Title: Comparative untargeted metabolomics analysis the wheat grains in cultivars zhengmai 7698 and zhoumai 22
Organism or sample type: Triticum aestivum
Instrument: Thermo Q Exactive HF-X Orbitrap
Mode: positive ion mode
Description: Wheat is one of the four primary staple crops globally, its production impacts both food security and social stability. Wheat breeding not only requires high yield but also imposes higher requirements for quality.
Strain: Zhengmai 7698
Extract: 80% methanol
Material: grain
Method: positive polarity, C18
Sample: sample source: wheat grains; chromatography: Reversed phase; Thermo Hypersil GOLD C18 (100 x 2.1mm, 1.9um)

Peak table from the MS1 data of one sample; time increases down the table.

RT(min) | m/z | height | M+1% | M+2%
9.46 | 349.2833 | 4.8e6 | - | -
9.46 | 393.2298 | 3.8e6 | - | -
9.47 | 739.5078 | 2.7e7 | - | -
9.47 | 317.1791 | 2.6e7 | 23 | -
9.47 | 301.2141 | 2.2e7 | - | -
9.47 | 391.1834 | 1.5e7 | 19 | -
9.47 | 279.2323 | 1.3e7 | - | -
9.47 | 459.1708 | 1.3e7 | 23 | -
9.47 | 319.1945 | 8.0e6 | - | -
9.47 | 474.3789 | 6.4e6 | - | -
9.47 | 1104.7580 | 6.4e6 | 55 | -
9.47 | 349.2056 | 6.0e6 | - | -
9.47 | 367.2843 | 5.5e6 | - | -
9.47 | 333.1512 | 5.4e6 | - | -
9.47 | 804.4628 | 5.2e6 | 50 | -
9.47 | 747.4917 | 5.1e6 | 40 | -
9.47 | 295.2247 | 5.1e6 | - | -
9.47 | 671.4557 | 4.4e6 | - | -
9.47 | 393.2412 | 4.1e6 | - | -
9.47 | 443.3515 | 4.0e6 | - | -
9.47 | 273.1799 | 4.0e6 | - | -
9.47 | 521.1408 | 3.6e6 | - | -
9.47 | 163.0390 | 3.4e6 | - | -
9.48 | 433.3443 | 1.2e7 | - | -
9.48 | 613.4073 | 5.8e6 | - | -
9.48 | 331.2151 | 5.8e6 | - | -
9.48 | 385.1656 | 4.5e6 | - | -
9.48 | 302.2014 | 4.4e6 | - | -
9.48 | 467.3500 | 3.4e6 | - | -
9.49 | 808.5728 | 2.4e7 | - | -
9.49 | 133.0347 | 1.3e7 | - | -
9.49 | 597.4129 | 1.1e7 | 42 | -
9.49 | 378.3334 | 8.8e6 | - | -
9.49 | 267.1565 | 4.5e6 | - | -
9.49 | 133.0026 | 4.5e6 | - | -
9.49 | 804.4799 | 4.4e6 | - | -
9.49 | 541.1209 | 4.0e6 | - | -
9.50 | 405.3342 | 1.0e7 | 32 | -
9.50 | 804.6396 | 4.6e6 | - | -
9.50 | 103.0070 | 3.8e6 | - | -
9.50 | 783.6579 | 3.7e6 | - | -
9.51 | 322.2717 | 1.9e7 | 21 | -
9.51 | 766.5359 | 1.1e7 | 48 | -
9.51 | 259.2455 | 8.0e6 | - | -
9.51 | 181.0385 | 7.8e6 | - | -
9.51 | 782.6367 | 6.9e6 | 42 | -
9.51 | 183.0630 | 5.9e6 | - | -
9.51 | 806.0591 | 5.9e6 | - | -
9.51 | 300.2900 | 5.3e6 | - | -
9.51 | 804.6215 | 4.2e6 | - | -
9.51 | 427.3162 | 4.1e6 | - | -
9.51 | 689.4958 | 3.7e6 | - | -
9.52 | 780.5511 | 2.2e7 | 46 | -
9.52 | 480.3086 | 2.0e7 | 25 | -
9.52 | 745.4781 | 1.4e7 | 49 | -
9.52 | 760.4867 | 1.1e7 | 45 | -
9.52 | 141.0311 | 8.5e6 | - | -
9.52 | 524.2727 | 7.2e6 | - | -
9.52 | 134.9965 | 6.9e6 | - | -
9.52 | 656.4942 | 6.9e6 | - | -
9.52 | 342.1159 | 6.7e6 | - | -
9.52 | 778.5363 | 6.4e6 | - | -
9.52 | 135.0327 | 6.2e6 | - | -
9.52 | 151.0053 | 6.1e6 | - | -
9.52 | 167.0228 | 5.5e6 | - | -
9.52 | 685.4655 | 3.6e6 | 48 | -
9.53 | 164.9846 | 1.1e7 | - | -
9.53 | 220.9347 | 8.3e6 | - | -
9.53 | 820.5247 | 6.5e6 | 51 | -
9.53 | 411.7680 | 5.9e6 | - | -
9.53 | 203.0530 | 5.7e6 | - | -
9.53 | 311.2193 | 5.3e6 | - | -
9.53 | 809.5765 | 4.7e6 | - | -
9.53 | 629.4748 | 4.4e6 | - | -
9.53 | 111.0208 | 4.2e6 | - | -
9.53 | 294.9390 | 3.4e6 | - | -
9.54 | 339.2897 | 5.2e6 | - | -
9.54 | 491.2904 | 4.8e6 | - | -
9.54 | 1303.9170 | 4.5e6 | 74 | 52
9.54 | 498.9013 | 3.9e6 | - | -
9.55 | 104.1073 | 1.4e7 | - | -
9.55 | 612.3250 | 6.8e6 | - | -
9.55 | 979.5751 | 5.1e6 | 54 | -
9.55 | 197.0787 | 5.0e6 | - | -
9.55 | 485.2640 | 4.4e6 | - | -
9.56 | 796.5468 | 2.0e7 | 56 | 15
9.56 | 419.3133 | 5.6e6 | - | -
9.56 | 215.1256 | 4.1e6 | - | -
9.56 | 963.7174 | 3.9e6 | - | -
9.56 | 776.5711 | 3.5e6 | - | -
9.57 | 276.6522 | 1.4e7 | - | -
9.57 | 602.2738 | 1.4e7 | 29 | -
9.57 | 534.2958 | 1.2e7 | 34 | -
9.57 | 1299.8862 | 1.2e7 | 72 | 62
9.57 | 1458.9333 | 1.1e7 | 77 | 33
9.57 | 437.2050 | 6.6e6 | - | -
9.57 | 661.4361 | 5.8e6 | 109 | -
9.57 | 529.2514 | 5.8e6 | - | -
9.57 | 658.4280 | 4.7e6 | - | -
9.57 | 421.3288 | 4.4e6 | - | -
9.57 | 858.2584 | 4.4e6 | - | -
9.57 | 1017.6884 | 4.3e6 | - | -
9.57 | 576.2808 | 3.6e6 | - | -
9.58 | 184.0735 | 2.6e7 | - | -
9.58 | 774.5646 | 2.4e7 | - | -
9.58 | 1013.6543 | 1.9e7 | 51 | 22
9.58 | 654.2965 | 1.9e7 | 39 | -
9.58 | 104.1074 | 1.8e7 | - | -
9.58 | 515.3135 | 1.7e7 | 56 | -
9.58 | 722.2841 | 1.5e7 | 30 | -
9.58 | 526.3044 | 1.0e7 | 48 | -
9.58 | 283.6605 | 9.1e6 | - | -
9.58 | 1081.6422 | 6.8e6 | 63 | -
9.58 | 790.2708 | 6.7e6 | - | -
9.58 | 507.2699 | 6.5e6 | - | -
9.58 | 518.8224 | 4.4e6 | - | -
9.58 | 403.2826 | 3.6e6 | - | -
9.58 | 335.2572 | 3.6e6 | - | -
9.58 | 507.3252 | 3.5e6 | - | -
9.59 | 256.2790 | 2.6e7 | - | -
9.59 | 401.2664 | 2.5e7 | 31 | 15
9.59 | 478.3293 | 1.7e7 | 42 | -
9.59 | 557.5018 | 7.6e6 | 49 | -
9.59 | 402.2979 | 6.0e6 | - | -
9.59 | 738.4571 | 5.7e6 | - | -
9.59 | 124.9999 | 4.6e6 | - | -
9.60 | 395.2751 | 2.7e7 | - | -
9.60 | 340.3578 | 9.2e6 | - | -
9.60 | 716.2670 | 7.1e6 | - | -
9.60 | 227.1156 | 6.1e6 | - | -
9.60 | 387.2860 | 4.2e6 | - | -
9.60 | 379.2844 | 3.4e6 | - | -
9.61 | 522.9035 | 1.7e7 | 49 | -
9.61 | 775.5677 | 1.3e7 | - | -
9.61 | 257.3603 | 6.7e6 | - | -
9.61 | 633.4539 | 4.7e6 | - | -
9.61 | 254.2483 | 8.3e6 | - | -
9.61 | 356.1882 | 6.8e6 | - | -
9.61 | 536.5236 | 6.7e6 | - | -
9.61 | 214.2167 | 4.6e6 | - | -
9.62 | 402.8653 | 2.8e7 | 66 | -
9.62 | 395.7771 | 1.0e7 | - | -
9.62 | 993.6797 | 9.9e6 | 32 | -
9.62 | 326.2364 | 6.7e6 | - | -
9.62 | 408.2035 | 1.1e7 | - | -
9.62 | 294.2198 | 9.2e6 | - | -
9.62 | 356.2647 | 8.1e6 | - | -
9.62 | 358.2265 | 7.3e6 | - | -
9.62 | 186.1857 | 5.1e6 | - | -
9.63 | 275.2376 | 1.6e7 | 43 | -
9.63 | 288.2896 | 1.2e7 | - | -
9.63 | 297.2902 | 7.3e6 | - | -
9.63 | 617.9151 | 7.2e6 | - | -
9.63 | 388.2146 | 6.7e6 | - | -
9.63 | 256.0076 | 5.6e6 | - | -
9.63 | 116.1073 | 5.5e6 | - | -
9.64 | 221.6456 | 1.6e7 | - | -
9.64 | 579.4946 | 6.4e6 | - | -
9.64 | 658.1216 | 5.9e6 | 86 | -
9.64 | 522.5048 | 5.8e6 | - | -
9.64 | 319.2720 | 5.7e6 | - | -
9.64 | 262.2717 | 5.1e6 | - | -
9.64 | 611.4445 | 6.5e6 | - | -
9.64 | 1196.8756 | 5.3e6 | 77 | -
9.65 | 221.6408 | 1.4e7 | - | -
9.65 | 440.3758 | 7.0e6 | - | -
9.65 | 432.7859 | 5.3e6 | - | -
9.65 | 487.3606 | 4.1e6 | - | -
9.66 | 608.5229 | 1.3e7 | 44 | -
9.66 | 496.3818 | 6.2e6 | - | -
9.66 | 961.0962 | 4.2e6 | - | -
9.66 | 346.2333 | 2.1e7 | 23 | -
9.66 | 388.2910 | 7.6e6 | - | -
9.66 | 300.9607 | 6.1e6 | - | -
9.66 | 663.4580 | 3.4e6 | - | -
9.67 | 427.3035 | 1.3e7 | - | -
9.67 | 279.2341 | 9.2e6 | - | -
9.67 | 278.2894 | 5.5e6 | - | -
9.67 | 301.2144 | 4.8e6 | - | -
9.67 | 495.3086 | 4.3e6 | - | -
9.67 | 776.5712 | 4.1e6 | - | -
9.68 | 256.2981 | 2.4e7 | - | -
9.68 | 323.1960 | 1.3e7 | - | -
9.68 | 619.5207 | 1.3e7 | - | -
9.68 | 746.5672 | 9.3e6 | - | -
9.68 | 376.3186 | 8.0e6 | - | -
9.68 | 782.6537 | 7.5e6 | - | -
9.68 | 257.2364 | 5.0e6 | - | -
9.69 | 278.2115 | 1.5e7 | - | -
9.69 | 278.2840 | 1.2e7 | - | -
9.69 | 362.3392 | 5.5e6 | - | -
9.69 | 335.2579 | 4.9e6 | - | -
9.69 | 685.4364 | 3.5e6 | - | -
9.71 | 465.3344 | 4.5e6 | - | -
9.71 | 328.2615 | 3.9e6 | - | -
9.71 | 306.2793 | 3.4e6 | - | -
9.72 | 107.0644 | 2.4e7 | - | -
9.72 | 958.6463 | 1.5e7 | 52 | -
9.72 | 745.5572 | 1.2e7 | - | -
9.72 | 197.0788 | 4.8e6 | - | -
9.72 | 172.0945 | 4.3e6 | - | -
9.72 | 761.5539 | 4.2e6 | 55 | -
9.72 | 747.5722 | 3.7e6 | - | -
9.73 | 163.0132 | 9.3e6 | - | -
9.73 | 368.4252 | 8.3e6 | 34 | -
9.73 | 766.5361 | 8.0e6 | 48 | -
9.73 | 362.9264 | 7.0e6 | - | -
9.73 | 782.4841 | 6.8e6 | 48 | -
9.73 | 183.0631 | 5.4e6 | - | -
9.73 | 311.2192 | 5.3e6 | - | -
9.73 | 111.0209 | 4.7e6 | - | -
9.73 | 411.2635 | 4.1e6 | 70 | -
9.73 | 485.3602 | 3.8e6 | - | -
9.73 | 503.4438 | 3.8e6 | - | -
9.73 | 778.5360 | 3.7e6 | - | -
9.73 | 132.9584 | 3.5e6 | - | -
9.73 | 578.5121 | 3.5e6 | - | -
9.73 | 940.5262 | 3.4e6 | - | -
9.74 | 490.2872 | 2.5e7 | 58 | -
9.74 | 107.1759 | 1.3e7 | - | -
9.74 | 158.9642 | 1.2e7 | - | -
9.74 | 430.9139 | 9.4e6 | - | -
9.74 | 501.3762 | 7.4e6 | 32 | -
9.74 | 220.9350 | 7.4e6 | - | -
9.74 | 181.0385 | 7.2e6 | - | -
9.74 | 851.5494 | 6.0e6 | 53 | -
9.74 | 107.2874 | 4.4e6 | - | -
9.74 | 243.1109 | 4.4e6 | - | -
9.74 | 424.8969 | 4.4e6 | - | -
9.74 | 294.9388 | 3.8e6 | - | -
9.74 | 133.0026 | 3.5e6 | - | -
9.74 | 817.5438 | 3.5e6 | - | -
9.75 | 872.5387 | 2.5e7 | 47 | -
9.75 | 559.5174 | 1.9e7 | 35 | -
9.75 | 107.0668 | 1.7e7 | - | -
9.75 | 780.5505 | 1.6e7 | 55 | -
9.75 | 133.0347 | 1.3e7 | 15 | 38
9.75 | 1031.5881 | 1.1e7 | 64 | -
9.75 | 164.9847 | 1.0e7 | - | -
9.75 | 413.3239 | 9.9e6 | 23 | -
9.75 | 107.1782 | 9.1e6 | - | -
9.75 | 868.5309 | 7.9e6 | 48 | -
9.75 | 745.4780 | 7.5e6 | 41 | -
9.75 | 118.9792 | 7.3e6 | - | -
9.75 | 760.5762 | 6.6e6 | - | -
9.75 | 397.2926 | 6.6e6 | - | -
9.75 | 545.4027 | 6.5e6 | - | -
9.75 | 979.5750 | 6.0e6 | 61 | -
9.75 | 413.2665 | 5.8e6 | - | -
9.75 | 151.0053 | 5.7e6 | - | -
9.75 | 589.4288 | 5.0e6 | - | -
9.75 | 498.9014 | 4.9e6 | - | -
9.75 | 1025.5722 | 4.8e6 | - | -
9.75 | 215.1258 | 4.8e6 | - | -
9.75 | 463.3186 | 4.3e6 | - | -
9.75 | 797.5495 | 3.9e6 | - | -
9.75 | 103.0071 | 3.5e6 | - | -
9.75 | 633.4546 | 3.5e6 | - | -
9.75 | 409.1621 | 3.4e6 | - | -
9.76 | 744.5539 | 2.6e7 | - | -
9.76 | 393.2976 | 8.6e6 | 30 | -
9.76 | 846.5493 | 7.6e6 | 41 | -
9.76 | 369.2977 | 7.3e6 | - | -
9.76 | 342.1158 | 6.2e6 | - | -
9.76 | 754.5380 | 6.1e6 | 65 | -
9.76 | 757.5571 | 6.0e6 | - | -
9.76 | 653.4752 | 5.1e6 | - | -
9.76 | 325.2716 | 3.8e6 | - | -
9.76 | 569.3815 | 3.4e6 | - | -
9.77 | 537.5354 | 2.7e7 | 40 | 8
9.77 | 326.3054 | 1.6e7 | 24 | -
9.77 | 288.9219 | 1.4e7 | - | -
9.77 | 429.3727 | 1.2e7 | 33 | -
9.77 | 457.3500 | 1.0e7 | - | -
9.77 | 595.2855 | 9.8e6 | - | -
9.77 | 299.1959 | 8.2e6 | - | -
9.77 | 617.2678 | 8.1e6 | - | -
9.77 | 185.1151 | 5.9e6 | - | -
9.77 | 398.2574 | 4.2e6 | - | -
9.77 | 356.9096 | 4.1e6 | - | -
9.78 | 373.2520 | 1.0e7 | - | -
9.78 | 399.2593 | 9.0e6 | - | -
9.78 | 483.2245 | 5.6e6 | - | -
9.78 | 382.2803 | 5.1e6 | - | -
9.78 | 325.7553 | 1.6e7 | - | -
9.78 | 696.5090 | 1.5e7 | 41 | -
9.78 | 350.2565 | 1.1e7 | - | -
9.78 | 239.2371 | 9.8e6 | - | -
9.78 | 327.2206 | 8.3e6 | - | -
9.78 | 437.2190 | 7.6e6 | - | -
9.78 | 271.2633 | 7.5e6 | - | -
9.78 | 375.2484 | 6.1e6 | - | -
9.79 | 282.3336 | 2.0e7 | - | -
9.79 | 607.5284 | 1.5e7 | 76 | -
9.79 | 490.8940 | 1.3e7 | - | -
9.79 | 421.3076 | 4.6e6 | - | -
9.79 | 489.2411 | 4.2e6 | - | -
9.80 | 282.2349 | 2.3e7 | - | -
9.80 | 304.2116 | 1.8e7 | - | -
9.80 | 520.3405 | 1.1e7 | - | -
9.80 | 221.6399 | 1.0e7 | - | -
9.80 | 283.2482 | 7.7e6 | - | -
9.80 | 612.3254 | 6.2e6 | - | -
9.80 | 960.5935 | 6.2e6 | - | -
9.80 | 321.2386 | 4.3e6 | - | -
9.81 | 491.3955 | 1.4e7 | - | -
9.81 | 350.7595 | 4.8e6 | - | -
9.81 | 683.5442 | 1.7e7 | 44 | -
9.81 | 104.1074 | 1.6e7 | - | -
9.81 | 300.9619 | 1.4e7 | - | -
9.81 | 399.3259 | 1.3e7 | - | -
9.81 | 567.5645 | 8.9e6 | - | -
9.81 | 282.0300 | 8.3e6 | - | -
9.81 | 632.5306 | 6.4e6 | - | -
9.81 | 369.2406 | 4.8e6 | - | -
9.82 | 137.1325 | 1.0e7 | - | -
9.82 | 782.5263 | 7.9e6 | - | -
9.82 | 546.3437 | 4.7e6 | - | -
9.83 | 607.0270 | 2.8e7 | - | -
9.83 | 283.3011 | 2.6e7 | - | -
9.83 | 111.0808 | 2.4e7 | - | -
9.83 | 139.1118 | 2.2e7 | - | -
9.83 | 153.1275 | 2.1e7 | - | -
9.83 | 198.2220 | 1.9e7 | - | -
9.83 | 1043.7044 | 1.1e7 | 70 | -
9.83 | 105.0702 | 1.1e7 | - | -
9.83 | 140.8848 | 8.3e6 | - | -
9.83 | 563.7955 | 8.0e6 | - | -
9.83 | 963.6602 | 7.7e6 | - | -
9.83 | 353.3127 | 7.2e6 | - | -
9.83 | 164.1517 | 5.6e6 | - | -
9.83 | 209.1902 | 2.2e7 | - | -
9.83 | 195.1747 | 2.2e7 | - | -
9.83 | 181.1589 | 2.0e7 | - | -
9.83 | 794.6124 | 1.2e7 | 60 | -
9.83 | 588.5424 | 1.1e7 | - | -
9.83 | 630.9225 | 9.7e6 | 64 | -
9.83 | 352.2525 | 8.5e6 | - | -
9.84 | 320.2353 | 2.2e7 | - | -
9.84 | 223.2060 | 2.2e7 | - | -
9.84 | 167.1432 | 2.1e7 | - | -
9.84 | 107.0859 | 2.0e7 | - | -
9.84 | 109.0651 | 1.9e7 | - | -
9.84 | 1303.9178 | 1.8e7 | 74 | 72
9.84 | 151.1483 | 1.3e7 | - | -
9.84 | 288.2874 | 9.0e6 | - | -
9.84 | 178.1673 | 8.3e6 | - | -
9.85 | 723.1602 | 2.4e7 | 105 | -
9.85 | 165.1641 | 1.5e7 | - | -
9.85 | 485.2641 | 1.4e7 | - | -
9.85 | 283.2435 | 1.2e7 | - | -
9.85 | 140.8876 | 7.2e6 | - | -
9.85 | 101.1007 | 4.9e6 | - | -
9.86 | 305.2851 | 2.4e7 | - | -
9.86 | 205.1954 | 1.9e7 | - | -
9.86 | 125.0963 | 1.8e7 | - | -
9.86 | 281.9824 | 9.1e6 | - | -
9.86 | 143.1260 | 8.4e6 | - | -
9.86 | 563.4547 | 7.3e6 | - | -
9.86 | 303.9290 | 7.2e6 | - | -
9.87 | 648.5064 | 1.5e7 | - | -
9.87 | 282.5724 | 1.0e7 | - | -
9.87 | 282.2242 | 2.8e7 | - | -
9.87 | 304.3165 | 2.6e7 | - | -
9.87 | 283.1963 | 8.5e6 | - | -
9.88 | 551.3972 | 6.7e6 | - | -
9.88 | 379.2821 | 6.5e6 | - | -
9.88 | 692.0342 | 5.6e6 | - | -
9.88 | 241.2357 | 2.4e7 | - | -
9.88 | 574.5359 | 2.2e7 | 111 | -
9.88 | 724.1638 | 1.3e7 | - | -
9.88 | 433.2328 | 1.1e7 | - | -
9.88 | 368.2254 | 5.3e6 | - | -
9.89 | 304.3100 | 2.5e7 | - | -
9.89 | 123.1170 | 1.5e7 | - | -
9.89 | 590.5114 | 1.1e7 | - | -
9.89 | 171.1574 | 1.1e7 | - | -
9.90 | 221.6473 | 2.5e7 | - | -
9.90 | 563.6174 | 1.5e7 | - | -
9.90 | 564.5023 | 1.2e7 | - | -
9.90 | 283.5483 | 1.2e7 | - | -
9.90 | 631.5269 | 9.6e6 | - | -
9.90 | 300.9661 | 6.3e6 | - | -
9.90 | 305.2476 | 2.2e7 | - | -
9.90 | 467.3136 | 1.8e7 | - | -
9.90 | 591.0126 | 1.4e7 | - | -
9.90 | 281.0184 | 1.2e7 | - | -
9.90 | 302.8499 | 8.6e6 | - | -
9.90 | 874.5523 | 7.8e6 | - | -
9.90 | 283.1911 | 6.6e6 | - | -
9.90 | 610.5764 | 5.6e6 | - | -
9.90 | 101.1007 | 5.0e6 | - | -
9.91 | 282.2195 | 2.5e7 | - | -
9.91 | 439.2222 | 1.0e7 | - | -
9.91 | 350.2543 | 8.7e6 | - | -
9.91 | 320.2262 | 8.0e6 | - | -
9.91 | 928.7757 | 7.3e6 | - | -
9.92 | 305.2965 | 7.5e6 | - | -
9.92 | 467.2771 | 7.0e6 | - | -
9.92 | 485.2874 | 6.6e6 | - | -
